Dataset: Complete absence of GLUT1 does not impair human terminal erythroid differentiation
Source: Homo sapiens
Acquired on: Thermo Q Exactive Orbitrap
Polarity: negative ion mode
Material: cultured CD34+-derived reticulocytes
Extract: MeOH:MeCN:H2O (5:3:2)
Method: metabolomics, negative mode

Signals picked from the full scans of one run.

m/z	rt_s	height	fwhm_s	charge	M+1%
210.9176	257	2.2e3	7	-	-
549.9527	257	2.2e3	5	-	-
209.8492	257	2.1e3	7	-	-
83.0487	257	2.0e3	20	-	-
228.0298	257	1.8e3	14	-	-
317.8898	257	1.6e3	3	-	-
181.9462	257	1.6e3	3	-	-
237.9160	257	1.5e3	4	-	-
162.8872	257	1.4e3	4	-	-
156.9429	257	1.3e3	4	-	-
272.8607	257	8.6e3	26	-	-
274.8628	257	3.2e3	30	-	-
804.1067	257	1.8e3	10	-	-
139.9093	257	1.7e3	4	-	-
236.8612	258	1.8e3	3	-	-
225.1855	258	1.8e3	3	-	-
240.0637	258	3.0e3	7	-	-
216.0542	258	1.7e3	12	-	-
254.8648	258	1.7e3	7	-	-
143.0337	259	1.5e3	7	-	-
125.0958	259	1.5e3	4	-	-
202.9025	259	1.3e3	5	-	-
163.9666	259	1.1e3	6	-	-
84.9891	259	3.4e4	3	-	-
152.0342	259	2.0e3	7	-	-
125.0594	259	1.9e3	5	-	-
246.8904	259	1.4e3	3	-	-
217.0024	259	1.2e3	4	-	-
256.8655	260	2.2e3	23	-	-
640.1291	260	1.5e3	7	-	-
184.8745	260	1.2e3	7	-	-
158.9430	260	2.1e3	17	-	-
198.8654	260	1.8e3	6	-	-
144.0735	260	1.8e3	5	-	-
241.8698	260	1.8e3	13	-	-
167.0703	260	1.8e3	8	-	-
207.9445	260	1.7e3	5	-	-
181.0708	260	1.7e3	11	-	-
179.0552	260	1.5e3	9	-	-
191.1070	260	1.5e3	4	-	-
198.9046	260	1.2e3	4	-	-
297.2434	260	1.1e3	3	-	-
344.9318	261	1.7e3	14	-	-
182.8557	261	1.3e3	7	-	-
156.9428	261	1.8e3	8	-	-
140.0340	261	1.7e3	3	-	-
210.8481	261	1.5e3	13	-	-
140.9845	262	2.5e3	5	-	-
103.0022	263	1.7e3	10	-	-
449.0433	263	1.7e3	4	-	-
96.9868	263	1.7e3	11	-	-
317.8900	263	1.4e3	3	-	-
153.0910	263	1.2e3	3	-	-
84.9891	264	3.2e4	13	-	-
149.0596	264	2.2e3	10	-	-
206.8501	264	2.0e3	16	-	-
747.1384	264	1.3e3	9	-	-
158.8920	264	1.2e4	19	-	-
667.1415	264	1.7e3	7	-	-
158.9243	264	1.7e3	6	-	-
226.9310	264	1.6e3	9	-	-
187.1330	264	1.5e3	20	-	-
351.2028	264	1.5e3	4	-	-
186.9286	264	1.4e3	5	-	-
164.0342	264	1.3e3	4	-	-
222.9315	264	1.3e3	8	-	-
581.1403	264	1.3e3	9	-	-
122.0346	264	1.2e3	5	-	-
217.0023	264	1.2e3	3	-	-
236.8612	265	2.2e3	37	-	-
91.0280	265	2.0e3	15	-	-
96.9833	265	1.8e3	4	-	-
148.0505	265	1.7e3	10	-	-
116.9611	265	1.5e3	4	-	-
142.9481	265	1.2e3	4	-	-
192.9257	266	1.8e3	10	-	-
377.0041	266	1.8e3	4	-	-
99.9242	266	8.1e3	21	-	-
266.8619	266	4.7e3	30	-	-
268.8602	266	3.2e3	24	-	-
100.9632	266	1.9e3	32	-	-
247.1701	266	1.7e3	8	-	-
208.8480	266	1.5e3	4	-	-
76.9695	266	1.2e3	5	-	-
139.0017	266	1.2e3	5	-	-
354.9612	266	1.1e3	4	-	-
150.8884	267	1.7e4	2	-	-
152.8855	267	7.0e3	2	-	-
182.8607	267	2.4e3	14	-	-
224.0320	267	2.3e3	16	-	-
209.8492	267	1.9e3	15	-	-
97.0392	267	1.9e3	6	-	-
154.9740	267	1.7e3	5	-	-
288.9321	267	1.6e3	8	-	-
125.0958	267	1.6e3	8	-	-
224.9154	267	1.6e3	6	-	-
176.8832	267	1.6e3	14	-	-
416.8993	267	1.5e3	11	-	-
242.8669	267	1.3e3	3	-	-
170.9776	267	1.3e3	5	-	-
144.9223	267	1.2e3	4	-	-
189.0297	267	1.2e3	5	-	-
194.8763	267	1.1e3	4	-	-
163.0219	267	1.8e3	13	-	-
368.8933	267	1.6e3	2	-	-
139.9094	267	1.5e3	9	-	-
181.9463	267	1.3e3	5	-	-
150.0548	267	1.2e3	3	-	-
671.0998	268	2.2e3	14	-	-
238.8845	268	2.1e3	12	-	-
256.9129	268	1.7e3	14	-	-
191.1069	268	1.5e3	6	-	-
144.0654	268	1.3e3	5	-	-
218.8950	268	1.2e3	5	-	-
96.9206	268	1.1e3	6	-	-
200.1731	268	2.0e3	24	-	-
167.0190	268	1.8e3	3	-	-
803.1065	268	1.8e3	8	1	77
297.2435	268	1.5e3	3	-	-
77.9681	268	1.4e3	3	-	-
179.8593	268	1.4e3	6	-	-
199.9532	268	1.1e3	4	-	-
197.9572	269	2.2e3	26	-	-
208.0974	269	1.6e3	5	-	-
110.0345	269	1.8e3	7	-	-
272.9006	269	1.4e3	5	-	-
320.8615	270	2.0e3	11	-	-
199.0968	270	1.7e3	10	-	-
107.0236	270	1.7e3	14	-	-
445.0845	270	1.4e3	10	-	-
392.9381	270	2.0e3	12	-	-
288.8876	270	1.3e3	10	-	-
122.0233	271	6.1e3	4	-	-
225.1856	271	1.9e3	7	-	-
154.0498	271	1.4e3	7	-	-
131.0157	271	2.0e3	10	-	-
258.9423	271	1.7e3	15	-	-
304.9641	271	1.7e3	13	-	-
135.0493	271	1.7e3	14	-	-
198.9309	271	1.7e3	16	-	-
241.1807	271	1.4e3	5	-	-
182.8556	271	1.4e3	4	-	-
201.1125	272	2.4e3	17	-	-
179.8593	272	1.9e3	4	-	-
179.9021	272	1.8e3	7	-	-
96.9833	272	1.7e3	4	-	-
88.0025	272	1.7e3	17	-	-
205.9734	272	1.4e3	7	-	-
242.8670	272	1.3e3	10	-	-
167.0704	272	1.2e3	7	-	-
684.1732	272	1.8e3	4	-	-
730.1791	273	2.0e3	17	-	-
463.1134	273	1.9e3	11	-	-
241.8699	273	1.6e3	3	-	-
368.8934	273	1.6e3	7	-	-
180.8896	273	1.4e3	7	-	-
290.9243	273	1.7e3	3	-	-
157.0496	273	1.4e3	8	-	-
256.8537	273	1.3e3	7	-	-
74.9922	273	1.2e3	7	-	-
118.9255	274	8.8e3	9	-	-
122.0233	274	6.0e3	8	-	-
125.0594	274	2.1e3	13	-	-
250.1447	274	2.0e3	18	-	-
272.9003	274	1.5e3	5	-	-
176.8579	274	1.5e3	17	-	-
241.0624	274	1.2e3	9	-	-
162.9669	274	1.4e4	7	-	-
150.8884	274	7.5e3	10	-	-
362.8914	274	2.7e3	7	-	-
416.8991	274	2.3e3	2	-	-
128.9582	274	1.7e3	16	-	-
640.1289	274	1.6e3	14	-	-
198.8653	274	1.4e3	15	-	-
216.8874	274	1.1e3	6	-	-
170.9777	274	1.1e3	6	-	-
132.9220	275	4.7e3	5	-	-
120.8954	275	2.2e3	11	-	-
144.0735	275	1.5e3	5	-	-
314.9278	275	1.5e3	7	-	-
103.0022	275	1.3e3	5	-	-
179.0552	275	1.3e3	6	-	-
77.9680	275	1.2e3	4	-	-
97.0644	275	1.0e3	7	-	-
136.9675	275	9.7e2	5	-	-
149.0233	275	1.3e3	4	-	-
259.8530	275	1.3e3	7	-	-
85.0028	276	1.9e3	23	-	-
110.0345	276	1.7e3	4	-	-
90.9698	276	1.6e3	17	-	-
378.9226	276	1.5e3	4	-	-
130.0577	276	1.6e3	11	-	-
164.0343	276	1.5e3	10	-	-
256.8654	277	1.3e3	18	-	-
176.8832	277	1.3e3	4	-	-
262.9551	278	1.4e3	6	-	-
527.9701	278	1.9e3	11	-	-
298.0467	278	1.4e3	11	-	-
804.1076	278	1.3e3	4	-	-
182.8606	278	1.1e3	5	-	-
190.8875	278	1.1e3	8	-	-
158.8920	279	1.1e4	8	-	-
140.0341	279	1.7e3	14	-	-
153.0910	279	1.5e3	16	-	-
158.9430	279	1.5e3	18	-	-
150.0080	279	1.5e3	7	-	-
247.9376	279	9.2e2	4	-	-
328.9012	279	2.1e3	14	-	-
154.9351	279	1.6e3	12	-	-
581.1404	279	1.6e3	5	-	-
290.9242	279	1.5e3	6	-	-
230.0455	279	1.4e3	8	-	-
656.1598	279	1.4e3	5	-	-
205.1592	279	1.3e3	5	-	-
260.8504	279	9.1e2	6	-	-
817.1574	280	1.5e3	7	-	-
96.9833	280	1.4e3	5	-	-
144.9222	280	1.4e3	6	-	-
162.9668	280	1.1e4	2	-	-
186.9381	280	1.8e3	9	-	-
209.0037	280	1.8e3	7	-	-
362.8913	280	1.6e3	4	-	-
71.0487	280	1.0e3	4	-	-
224.9154	281	1.8e3	5	-	-
176.8577	281	1.6e3	4	-	-
191.1069	281	1.4e3	8	-	-
171.0265	281	1.1e3	11	-	-
239.0771	282	2.2e3	20	-	-
522.0834	282	2.0e3	7	-	-
207.9445	282	1.4e3	4	-	-
156.9237	282	1.3e3	10	-	-
184.8746	282	9.3e2	6	-	-
84.9891	282	2.9e4	4	-	-
107.0236	282	1.9e3	8	-	-
213.0552	282	1.9e3	16	-	-
141.0697	282	1.7e3	15	-	-
102.0181	282	1.7e3	6	-	-
196.0478	282	1.6e3	5	-	-
180.9572	282	1.5e3	5	-	-
88.0025	282	1.5e3	3	-	-
805.1033	282	1.1e3	4	-	-
91.0283	283	2.3e3	3	-	-
241.0624	283	1.3e3	7	-	-
151.0053	283	9.8e2	5	-	-
803.1060	283	2.0e3	20	-	-
747.1368	283	1.8e3	11	-	-
247.1701	283	1.5e3	20	-	-
239.1284	283	1.4e3	6	-	-
189.0065	283	1.2e3	7	-	-
83.0487	284	1.9e3	19	-	-
228.0298	284	1.8e3	18	-	-
200.8884	284	1.4e3	5	-	-
672.0998	284	1.0e3	3	-	-
90.0082	284	4.2e3	5	-	-
78.9173	284	4.1e3	6	-	-
216.0172	284	2.5e3	5	-	-
97.0392	284	2.2e3	13	-	-
136.8975	284	1.9e3	6	-	-
684.1729	284	1.9e3	15	-	-
231.0214	284	1.8e3	29	-	-
158.0811	284	1.7e3	7	-	-
200.1729	284	1.6e3	6	-	-
187.0133	284	1.3e3	9	-	-
146.0235	285	2.0e4	5	-	-
91.0286	285	2.5e3	6	-	-
731.1770	285	2.3e3	9	-	-
449.0433	285	2.2e3	30	-	-
144.0735	285	1.6e3	14	-	-
817.1574	285	1.6e3	3	-	-
581.1396	285	1.4e3	5	-	-
641.1264	285	1.4e3	6	-	-
893.1582	285	1.4e3	3	-	-
180.9511	285	1.3e3	4	-	-
121.0393	285	1.3e3	4	-	-
134.9717	285	1.3e4	2	-	-
683.1724	285	2.5e3	48	-	-
241.1805	285	1.5e3	16	-	-
108.0199	285	1.4e3	4	-	-
362.8912	286	1.4e3	5	-	-
132.9220	286	5.3e3	4	-	-
99.0436	286	1.9e3	11	-	-
126.9037	286	1.8e3	31	-	-
182.8608	286	1.5e3	3	-	-
109.0280	286	1.5e3	8	-	-
178.9784	286	1.4e3	4	-	-
163.0219	286	1.2e3	4	-	-
368.8935	286	1.1e3	5	-	-
156.9424	286	1.1e3	4	-	-
84.9891	287	3.3e4	14	-	-
99.0072	287	2.4e3	14	-	-
210.8482	287	1.5e3	3	-	-
194.9808	287	1.5e3	5	-	-
269.2486	287	1.4e3	5	-	-
138.0547	287	1.3e3	8	-	-
262.9550	287	1.3e3	4	-	-
187.1331	287	1.3e3	5	-	-
170.0449	287	1.2e3	13	-	-
134.9718	287	1.8e4	5	-	-
133.0129	287	1.8e3	6	-	-
299.0440	287	1.5e3	15	-	-
150.0080	287	1.4e3	6	-	-
169.1223	287	1.4e3	6	-	-
230.0455	287	1.3e3	6	-	-
102.9871	287	9.7e2	5	-	-
351.2029	288	2.2e3	20	-	-
290.9243	288	1.9e3	5	-	-
272.9007	288	1.6e3	11	-	-
125.0594	288	1.5e3	8	-	-
122.0233	288	6.6e3	16	-	-
222.9152	288	1.8e3	37	-	-
250.1446	288	1.6e3	10	-	-
118.9649	288	1.5e3	8	-	-
389.3094	288	1.2e3	5	-	-
122.0346	288	1.1e3	9	-	-
143.0338	288	1.1e3	6	-	-
119.0335	289	1.8e3	16	-	-
248.9392	289	1.5e3	18	-	-
201.1125	289	1.5e3	16	-	-
268.9421	289	1.5e3	7	-	-
96.9833	289	1.4e3	7	-	-
201.0761	289	1.3e3	9	-	-
190.8875	289	1.3e3	4	-	-
138.0184	289	1.2e4	49	-	-
140.9845	289	2.4e3	2	-	-
179.9021	289	1.9e3	10	-	-
198.8653	289	1.7e3	4	-	-
209.0036	289	1.7e3	6	-	-
191.1068	289	1.6e3	11	-	-
523.0811	289	1.5e3	4	-	-
168.9721	289	1.4e3	6	-	-
126.0183	289	1.3e3	9	-	-
78.9653	289	1.2e3	4	-	-
114.0547	290	2.2e3	3	-	-
168.9984	290	2.2e3	9	-	-
254.8647	290	1.7e3	5	-	-
288.8876	290	1.7e3	4	-	-
302.9167	290	1.5e3	4	-	-
97.0280	290	1.4e3	16	-	-
181.0709	290	1.2e3	5	-	-
118.9255	290	9.5e3	10	-	-
157.0495	290	1.6e3	9	-	-
378.9225	290	1.5e3	5	-	-
350.8385	290	1.4e3	7	-	-
274.8796	290	1.4e3	14	-	-
151.0502	290	1.1e3	4	-	-
162.9669	291	1.5e4	11	-	-
522.0832	291	2.0e3	4	-	-
88.0024	291	1.7e3	9	-	-
210.8481	291	1.7e3	7	-	-
164.9630	291	1.6e3	9	-	-
153.0910	291	1.6e3	6	-	-
111.0437	291	1.6e3	4	-	-
207.9446	291	1.4e3	4	-	-
166.9564	291	1.4e3	4	-	-
205.9734	291	1.3e3	3	-	-
198.9308	291	1.3e3	5	-	-
230.9858	291	1.1e3	4	-	-
304.9642	291	1.5e3	9	-	-
581.1406	291	1.2e3	4	-	-
170.9777	291	1.2e3	8	-	-
211.1333	292	1.1e3	5	-	-
140.0340	292	9.8e2	4	-	-
173.9939	292	1.9e3	12	-	-
176.8579	292	1.8e3	6	-	-
180.9511	292	1.6e3	4	-	-
350.8701	292	1.5e3	11	-	-
172.8887	293	1.6e3	7	-	-
125.0594	293	1.2e3	4	-	-
256.9022	293	2.0e3	6	-	-
199.9533	293	1.3e3	6	-	-
203.0223	293	1.2e3	4	-	-
445.0844	294	1.8e3	13	-	-
162.9669	294	1.1e4	8	-	-
169.1224	294	1.3e3	3	-	-
225.1856	295	1.8e3	7	-	-
91.0284	295	1.8e3	7	-	-
130.0577	295	1.3e3	5	-	-
242.8669	295	1.2e3	4	-	-
139.0019	295	1.2e3	3	-	-
328.9011	295	1.9e3	5	-	-
344.9320	295	1.7e3	4	-	-
893.1565	295	1.3e3	5	-	-
221.1211	296	1.7e3	4	-	-
103.0022	296	1.1e3	4	-	-
260.8512	296	8.5e2	4	-	-
163.0219	296	1.4e3	5	-	-
152.0341	296	1.3e3	7	-	-
304.9642	297	2.0e3	4	-	-
237.9161	297	1.1e3	8	-	-
143.0337	297	1.0e3	3	-	-
190.8875	298	1.0e3	4	-	-
176.8832	298	1.2e3	4	-	-
